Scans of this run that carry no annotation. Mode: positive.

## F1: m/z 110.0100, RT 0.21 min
ions <- data.frame(mz = c(68.9823, 82.0138, 86.9926, 87.9932, 100.0241, 101.0249, 105.0031, 106.0038),
  intensity = c(38, 20, 62, 4, 61, 4, 100, 6))

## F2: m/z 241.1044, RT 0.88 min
ions <- data.frame(mz = c(77.0080, 84.0808, 98.0602, 113.0895, 181.0474, 241.1019),
  intensity = c(6, 9, 8, 7, 13, 100))

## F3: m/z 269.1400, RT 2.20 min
ions <- data.frame(mz = c(70.0656, 84.0810, 110.0713),
  intensity = c(92, 88, 100))

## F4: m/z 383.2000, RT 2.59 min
ions <- data.frame(mz = c(70.0652, 72.0811, 84.0808, 86.0964, 110.0709, 130.0859, 152.0557, 156.0775, 157.1375, 187.1065, 239.8670, 307.6643, 337.2622, 383.2024),
  intensity = c(6, 5, 12, 9, 11, 6, 7, 6, 6, 6, 5, 5, 5, 100))

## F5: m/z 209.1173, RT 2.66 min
ions <- data.frame(mz = c(79.0543, 80.0497, 81.0702, 107.0856, 118.0650, 121.1009, 131.0855, 135.1166, 145.1011, 149.0957, 163.1118, 164.0708, 191.1062, 209.1148),
  intensity = c(18, 25, 10, 29, 32, 44, 48, 51, 67, 100, 73, 27, 62, 58))

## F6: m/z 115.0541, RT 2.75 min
ions <- data.frame(mz = c(56.9652, 69.0703, 70.0653, 72.9373, 73.9377, 74.9378, 86.0601, 90.9477, 91.9480, 92.9480, 115.0540),
  intensity = c(18, 4, 100, 46, 18, 27, 3, 21, 5, 13, 54))

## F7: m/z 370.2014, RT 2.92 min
ions <- data.frame(mz = c(64.9153, 84.0805, 112.8674, 241.7660, 279.9368, 340.4040, 347.3426, 352.2109, 370.2004),
  intensity = c(2, 10, 2, 2, 2, 2, 2, 2, 100))

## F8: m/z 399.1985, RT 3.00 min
ions <- data.frame(mz = c(70.0654, 84.0805, 86.0964, 88.9781, 194.8214, 197.0784, 259.0817, 265.7245, 311.1470, 381.1861, 399.1987),
  intensity = c(5, 6, 6, 4, 4, 4, 14, 4, 6, 5, 100))

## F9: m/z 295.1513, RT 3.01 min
ions <- data.frame(mz = c(56.0504, 70.0651, 72.0813, 84.0806, 95.0851, 146.0587, 182.0791, 195.0917, 206.1189, 295.1503),
  intensity = c(3, 4, 5, 8, 4, 5, 4, 8, 4, 100))

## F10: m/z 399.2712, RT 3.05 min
ions <- data.frame(mz = c(55.0546, 70.0654, 84.0811, 86.0964, 110.0048, 133.9170, 313.2155, 317.8571, 381.1891, 399.2719),
  intensity = c(3, 7, 6, 4, 3, 3, 3, 3, 5, 100))

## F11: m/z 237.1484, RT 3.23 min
ions <- data.frame(mz = c(81.0701, 93.0701, 95.0494, 95.0858, 105.0700, 109.0650, 109.1016, 111.0442, 121.0652, 125.0601, 173.1324, 177.1278, 219.1384, 237.1461),
  intensity = c(29, 17, 18, 18, 14, 12, 11, 15, 13, 15, 27, 33, 17, 100))

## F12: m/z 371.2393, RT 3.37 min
ions <- data.frame(mz = c(84.0807, 91.0760, 101.9734, 110.9996, 122.8487, 158.0524, 179.9804, 229.2817, 353.2458, 371.2409),
  intensity = c(5, 3, 3, 3, 3, 3, 3, 3, 4, 100))

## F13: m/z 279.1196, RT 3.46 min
ions <- data.frame(mz = c(67.0544, 81.0698, 84.0807, 86.0967, 91.9120, 93.0698, 95.0856, 120.0808, 136.1197, 137.0459, 168.9146, 219.0817, 262.1784, 279.1194),
  intensity = c(4, 7, 15, 5, 4, 5, 6, 15, 4, 4, 4, 4, 6, 100))

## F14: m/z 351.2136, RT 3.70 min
ions <- data.frame(mz = c(57.0151, 84.0810, 103.8707, 333.2010, 351.2116),
  intensity = c(4, 6, 5, 8, 100))

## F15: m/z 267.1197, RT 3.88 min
ions <- data.frame(mz = c(52.9194, 59.9182, 68.0160, 84.0808, 91.9119, 107.0856, 121.1009, 162.0902, 186.0000, 267.1195),
  intensity = c(5, 6, 6, 11, 9, 6, 7, 6, 6, 100))

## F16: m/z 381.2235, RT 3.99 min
ions <- data.frame(mz = c(55.9546, 236.1539, 256.1004, 381.2231),
  intensity = c(6, 7, 8, 100))

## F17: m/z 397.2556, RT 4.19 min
ions <- data.frame(mz = c(81.0700, 91.9127, 95.0858, 145.1005, 379.2493),
  intensity = c(100, 98, 98, 86, 74))

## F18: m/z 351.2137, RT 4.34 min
ions <- data.frame(mz = c(84.0806, 93.0698, 218.2721, 334.2368, 351.2157),
  intensity = c(7, 7, 5, 10, 100))

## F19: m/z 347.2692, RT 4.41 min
ions <- data.frame(mz = c(63.9644, 301.1801, 347.2684),
  intensity = c(3, 10, 100))

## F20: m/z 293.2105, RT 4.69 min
ions <- data.frame(mz = c(67.0547, 69.0703, 71.0859, 81.0700, 95.0491, 95.0854, 109.1016, 121.1016, 123.0802, 151.1115, 168.1019, 177.1275, 275.2011, 293.2081),
  intensity = c(31, 21, 24, 50, 46, 45, 21, 13, 20, 91, 26, 28, 33, 100))

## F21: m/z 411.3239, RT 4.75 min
ions <- data.frame(mz = c(51.0060, 81.0703, 86.1048, 95.0855, 109.1010, 113.9176, 119.0855, 135.0803, 159.1171, 171.1161, 205.1600, 388.2120, 411.3223),
  intensity = c(6, 10, 7, 12, 10, 8, 14, 8, 11, 9, 15, 8, 100))

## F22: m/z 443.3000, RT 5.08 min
ions <- data.frame(mz = c(52.9395, 91.9109, 95.0856, 121.1010, 149.0956, 214.8492, 269.1922, 369.8947, 382.4580, 443.2964),
  intensity = c(2, 3, 5, 3, 5, 3, 4, 3, 3, 100))

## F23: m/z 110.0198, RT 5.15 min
ions <- data.frame(mz = c(67.0545, 69.0701, 72.9373, 77.9988, 81.0700, 87.0040, 90.9476, 96.0091),
  intensity = c(14, 3, 9, 15, 4, 100, 5, 7))

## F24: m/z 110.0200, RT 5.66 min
ions <- data.frame(mz = c(67.0545, 72.9374, 77.9989, 87.0040, 90.9477, 96.0094),
  intensity = c(6, 8, 17, 100, 4, 5))

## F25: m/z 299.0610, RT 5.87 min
ions <- data.frame(mz = c(71.0016, 83.0853, 91.9103, 110.0436, 121.1017, 206.1189, 281.0507, 283.0312, 299.0619),
  intensity = c(5, 6, 6, 6, 5, 6, 10, 7, 100))

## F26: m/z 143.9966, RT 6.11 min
ions <- data.frame(mz = c(62.9294, 79.0183, 84.9598, 97.0074, 102.9702, 103.9557, 120.0235, 120.9647, 121.9660, 122.0191, 128.0616),
  intensity = c(24, 9, 79, 4, 9, 9, 7, 11, 100, 57, 3))

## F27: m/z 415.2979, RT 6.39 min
ions <- data.frame(mz = c(102.0529, 111.9849, 115.0364, 161.1318, 273.2214, 279.1530),
  intensity = c(23, 21, 100, 36, 98, 23))

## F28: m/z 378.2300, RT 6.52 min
ions <- data.frame(mz = c(53.9351, 199.0255, 260.7230, 319.1921, 337.2042, 338.2099, 355.2148, 361.3414),
  intensity = c(5, 6, 6, 46, 100, 7, 51, 7))

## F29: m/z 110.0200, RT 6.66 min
ions <- data.frame(mz = c(67.0545, 72.9373, 77.9988, 87.0040, 90.9475, 96.0092),
  intensity = c(7, 5, 14, 100, 4, 7))

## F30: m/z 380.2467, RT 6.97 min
ions <- data.frame(mz = c(321.2098, 338.1855, 339.1888, 339.2206, 340.2216, 357.2320),
  intensity = c(48, 8, 4, 100, 10, 39))

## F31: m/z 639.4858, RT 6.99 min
ions <- data.frame(mz = c(321.2093, 339.2205, 340.2243, 357.2307, 375.2393, 639.4843),
  intensity = c(46, 100, 6, 65, 5, 8))

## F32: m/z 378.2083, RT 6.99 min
ions <- data.frame(mz = c(331.1352, 333.1524, 335.1661, 337.1818, 338.1862, 353.1766, 355.1925, 356.1975),
  intensity = c(4, 6, 39, 100, 12, 4, 53, 8))

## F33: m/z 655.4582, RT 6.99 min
ions <- data.frame(mz = c(335.1655, 337.1816, 337.2459, 338.1859, 355.1923, 358.0223, 562.8140, 605.2414),
  intensity = c(19, 100, 4, 4, 55, 5, 4, 4))

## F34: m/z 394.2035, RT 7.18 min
ions <- data.frame(mz = c(91.9137, 95.0854, 123.0442, 349.1462, 351.1626, 353.1777, 355.2171, 369.1748, 371.1875),
  intensity = c(5, 5, 28, 5, 24, 38, 5, 5, 100))

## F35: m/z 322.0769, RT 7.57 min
ions <- data.frame(mz = c(281.0517, 283.0297, 299.0611, 300.0620),
  intensity = c(13, 13, 100, 13))

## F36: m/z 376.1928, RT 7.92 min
ions <- data.frame(mz = c(333.1497, 335.1656, 336.1686, 353.1792),
  intensity = c(19, 100, 11, 4))

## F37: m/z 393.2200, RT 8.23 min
ions <- data.frame(mz = c(154.9862, 230.9364, 307.1362, 309.1512, 329.1768, 347.1891),
  intensity = c(7, 8, 8, 24, 100, 30))

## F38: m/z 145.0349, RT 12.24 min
ions <- data.frame(mz = c(62.9294, 84.9596, 97.0075, 104.0086, 121.9659, 122.0190),
  intensity = c(7, 19, 9, 3, 33, 100))

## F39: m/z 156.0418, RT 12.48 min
ions <- data.frame(mz = c(72.9373, 74.0966, 90.9474, 96.9378, 102.9478, 108.9582, 113.9635, 114.9649, 115.9640, 130.0627, 131.9741, 132.9582, 142.9667, 156.0417),
  intensity = c(68, 18, 36, 4, 12, 6, 100, 18, 27, 15, 43, 6, 14, 97))

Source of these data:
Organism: Mus musculus
Mass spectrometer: Q Exactive
Sample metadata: time: pre sleep deprivation; method: C18 reverse phase, positive mode, Q Exactive; sleep: sleep deprivation; extract: methanol-water (1:1); latitude and longitude as deposited: 42.06 N, 87.67 W; material: stool; strain: C57BL/6N; treatment: BBS (control)
Data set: ONR Primary - Stool
Repository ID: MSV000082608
